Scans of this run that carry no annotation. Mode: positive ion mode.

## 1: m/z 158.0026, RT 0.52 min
strong (>30%): 78.997 97.008 106.992 125.002

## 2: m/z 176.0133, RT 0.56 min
strong (>30%): 97.008 106.992 125.003
medium (5-30%): 78.998 158.003 176.013
weak (<5%): 148.018

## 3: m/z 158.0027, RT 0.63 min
strong (>30%): 97.008 106.992 125.003
medium (5-30%): 78.998

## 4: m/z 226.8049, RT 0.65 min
strong (>30%): 124.897 167.040
medium (5-30%): 84.960 101.004 159.006 161.002 165.044 186.977 208.955 208.999 212.020 212.931
weak (<5%): 118.972 163.027

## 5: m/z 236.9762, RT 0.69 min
strong (>30%): 178.971 222.961
medium (5-30%): 101.004 191.107 194.966 196.962 208.955 219.138 236.978
weak (<5%): 135.081 166.971 176.973 177.091 192.987 214.973 219.102

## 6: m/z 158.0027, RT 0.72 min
strong (>30%): 97.008 106.992 125.003
medium (5-30%): 78.998

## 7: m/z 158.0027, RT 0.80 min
strong (>30%): 97.008 106.992 125.003
medium (5-30%): 78.998

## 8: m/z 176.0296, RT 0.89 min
strong (>30%): 97.008 106.992 125.003 135.003 153.014
medium (5-30%): 78.998 122.019 133.008 158.003 158.019 171.024
weak (<5%): 148.018

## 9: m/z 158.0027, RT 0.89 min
strong (>30%): 97.008 106.992 125.003
medium (5-30%): 78.998

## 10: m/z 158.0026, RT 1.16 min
strong (>30%): 97.008 106.992 125.003
medium (5-30%): 78.998

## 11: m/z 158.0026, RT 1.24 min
strong (>30%): 97.008 106.992 125.003
medium (5-30%): 78.998

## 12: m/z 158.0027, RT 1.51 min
strong (>30%): 97.008 106.992 125.003
medium (5-30%): 78.998

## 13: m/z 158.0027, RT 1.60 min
strong (>30%): 97.008 106.992 125.003
medium (5-30%): 78.998

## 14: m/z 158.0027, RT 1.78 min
strong (>30%): 97.008 106.992 125.003
medium (5-30%): 78.998

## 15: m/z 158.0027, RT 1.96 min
strong (>30%): 97.008 106.992 125.003
medium (5-30%): 78.998

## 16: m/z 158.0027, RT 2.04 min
strong (>30%): 97.008 106.992 125.003
medium (5-30%): 78.998

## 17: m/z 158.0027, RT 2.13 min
strong (>30%): 97.008 106.992 125.003
medium (5-30%): 78.998

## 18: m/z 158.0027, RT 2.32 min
strong (>30%): 97.008 106.992 125.003
medium (5-30%): 78.998

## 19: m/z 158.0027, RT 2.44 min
strong (>30%): 97.008 106.992 125.003
medium (5-30%): 78.998

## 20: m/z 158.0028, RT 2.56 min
strong (>30%): 97.008 106.992 125.003
medium (5-30%): 78.998

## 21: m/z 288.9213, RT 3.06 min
strong (>30%): 90.977 220.934
medium (5-30%): 146.981 208.960 226.907 226.971 288.926

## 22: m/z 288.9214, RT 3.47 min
strong (>30%): 90.977 220.935
medium (5-30%): 140.937 146.980

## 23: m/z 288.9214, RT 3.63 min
strong (>30%): 90.977 220.934

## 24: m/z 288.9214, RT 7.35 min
strong (>30%): 90.977 226.180
medium (5-30%): 180.175 208.170 220.934 244.190
weak (<5%): 163.148

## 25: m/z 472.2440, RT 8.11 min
strong (>30%): 234.112 427.184
medium (5-30%): 80.948 90.977 106.969 173.097 211.931 234.134 413.444 435.752 437.332

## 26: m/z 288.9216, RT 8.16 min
strong (>30%): 90.977 220.934
medium (5-30%): 83.050

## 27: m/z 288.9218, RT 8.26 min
strong (>30%): 90.977 220.934
medium (5-30%): 212.164
weak (<5%): 244.191

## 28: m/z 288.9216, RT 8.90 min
strong (>30%): 90.977 220.934

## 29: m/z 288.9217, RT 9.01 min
strong (>30%): 90.977 220.935

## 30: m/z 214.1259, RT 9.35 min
strong (>30%): 102.001 214.126

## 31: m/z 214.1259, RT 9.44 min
strong (>30%): 102.001 214.126

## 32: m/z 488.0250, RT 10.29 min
strong (>30%): 261.027 263.025 303.074 305.072 470.998
medium (5-30%): 123.044 124.138 391.072 481.342

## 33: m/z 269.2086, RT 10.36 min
strong (>30%): 269.211
medium (5-30%): 81.070 85.065 95.086 107.086 109.102 119.086 121.101 123.080 123.117 135.117 149.133 151.148 173.133 195.139

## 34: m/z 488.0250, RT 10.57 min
strong (>30%): 123.044 384.962
medium (5-30%): 95.050 276.904 290.920 412.957

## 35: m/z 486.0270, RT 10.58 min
strong (>30%): 123.044 382.964
medium (5-30%): 95.049 274.907 288.922 332.042 410.959
weak (<5%): 468.986

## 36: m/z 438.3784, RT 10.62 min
strong (>30%): 89.060 133.086 195.123 227.200
medium (5-30%): 151.096 177.112
weak (<5%): 107.071

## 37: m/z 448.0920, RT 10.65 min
strong (>30%): 273.111 354.031 355.034
medium (5-30%): 258.091 259.094 272.107 274.119 275.125 326.036 327.039 448.090
weak (<5%): 95.086 207.101 220.108 231.100 245.117 246.125

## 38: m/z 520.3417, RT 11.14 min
strong (>30%): 163.112 297.148 299.061 300.062 353.211
medium (5-30%): 91.058 119.050 149.045 167.056 168.056 175.112 213.090 239.095 269.153 281.051 282.051 283.031 284.031 344.974 345.975 360.030 416.037

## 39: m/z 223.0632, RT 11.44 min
strong (>30%): 223.063
medium (5-30%): 107.086 119.086 121.101 122.072 135.081 136.087 159.117 163.112 164.082 177.128 205.122 207.031 209.012
weak (<5%): 93.070 135.044 149.024

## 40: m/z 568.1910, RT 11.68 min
strong (>30%): 91.058 223.064 237.079 285.009 299.061 355.070
medium (5-30%): 149.045 167.055 225.043 239.095 268.979 281.051 283.030 303.020 344.977 359.028 371.102 373.081 415.035
weak (<5%): 227.022

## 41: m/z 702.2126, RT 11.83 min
strong (>30%): 91.058 223.063 225.043 285.009 299.061 355.069 359.028
medium (5-30%): 149.045 167.055 227.022 268.978 281.050 283.030 297.082 303.020 324.986 341.017 342.997 371.101 373.080 429.088 445.119

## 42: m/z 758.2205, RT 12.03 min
strong (>30%): 91.058 167.055 299.062 359.028
medium (5-30%): 149.045 221.084 225.043 239.095 281.051 283.030 285.010 344.976 355.070 415.037 429.088
weak (<5%): 227.022 341.017 503.107

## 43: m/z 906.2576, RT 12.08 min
strong (>30%): 91.058 149.045 167.055 225.043 239.095 285.010 299.062 355.070 359.028 429.090
medium (5-30%): 221.084 227.022 268.978 281.050 283.031 303.021 341.017 342.997 344.976 358.985 415.033 418.994

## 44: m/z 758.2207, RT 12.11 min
strong (>30%): 91.058 167.055 299.062 359.028
medium (5-30%): 149.045 221.084 225.043 239.095 281.051 283.030 285.009 344.976 355.070 415.036 429.089
weak (<5%): 227.022 341.017 503.107

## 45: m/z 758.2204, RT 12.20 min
strong (>30%): 91.058 167.055 299.061 359.028
medium (5-30%): 149.045 221.084 225.043 239.095 281.051 283.030 285.009 344.976 355.070 415.036 429.088 503.108
weak (<5%): 227.022 341.018

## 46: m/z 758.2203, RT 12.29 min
strong (>30%): 91.058 167.055 299.062 359.028
medium (5-30%): 149.045 221.084 225.043 239.095 281.051 283.030 285.009 344.976 355.070 415.037 429.089
weak (<5%): 227.022 503.107

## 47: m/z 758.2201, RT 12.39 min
strong (>30%): 91.058 167.055 299.061 359.028
medium (5-30%): 149.045 221.084 225.043 239.095 281.050 283.030 285.010 344.976 355.070 415.036 429.089 503.108
weak (<5%): 227.023 341.017

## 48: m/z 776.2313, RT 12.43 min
strong (>30%): 91.058 223.063 225.043 285.009 299.061 355.070 359.028
medium (5-30%): 149.045 167.055 227.022 239.095 268.978 281.051 283.030 297.082 303.020 341.017 342.997 344.976 371.101 373.080 429.088

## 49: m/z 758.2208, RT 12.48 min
strong (>30%): 91.058 167.055 299.061 359.028
medium (5-30%): 149.045 221.084 225.043 239.095 281.051 283.030 285.009 344.976 355.070 415.036 429.089 503.107
weak (<5%): 227.022 341.017 342.997

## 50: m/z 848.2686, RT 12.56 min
strong (>30%): 91.058 225.043 285.010 299.062 355.070 359.029
medium (5-30%): 149.045 167.056 221.084 223.063 227.021 239.094 240.097 268.979 281.051 303.021 341.018 371.102 373.081 429.089 445.121 699.485

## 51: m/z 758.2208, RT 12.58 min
strong (>30%): 91.058 167.055 299.062 359.028
medium (5-30%): 149.045 221.084 225.043 239.095 281.051 283.030 285.009 344.976 355.070 415.037 429.089 503.107
weak (<5%): 227.022 341.017

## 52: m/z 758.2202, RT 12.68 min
strong (>30%): 91.058 167.055 299.062 359.028
medium (5-30%): 149.045 221.084 225.043 227.022 239.095 281.051 283.030 285.009 344.976 355.070 415.037 429.088
weak (<5%): 341.018 503.108

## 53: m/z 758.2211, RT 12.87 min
strong (>30%): 91.058 167.055 299.062 359.028
medium (5-30%): 149.045 221.084 225.043 239.095 281.051 283.030 285.010 344.975 355.070 415.036 429.089
weak (<5%): 227.022 342.998 503.108

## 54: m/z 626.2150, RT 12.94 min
strong (>30%): 91.058 223.063 225.043 285.009 299.061 355.070 359.028
medium (5-30%): 149.045 167.055 227.022 268.978 281.051 283.029 303.020 341.019 371.101 373.080 429.089
weak (<5%): 266.998 297.082

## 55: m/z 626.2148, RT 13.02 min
strong (>30%): 91.058 223.064 225.043 285.009 299.062 355.070 359.028
medium (5-30%): 149.045 167.055 227.022 268.978 281.051 283.030 297.082 303.020 371.101 373.080 429.089
weak (<5%): 341.018

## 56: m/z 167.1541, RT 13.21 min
strong (>30%): 84.960
medium (5-30%): 102.971 120.981 143.997 167.154

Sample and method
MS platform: Q Exactive
Run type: blank
Project: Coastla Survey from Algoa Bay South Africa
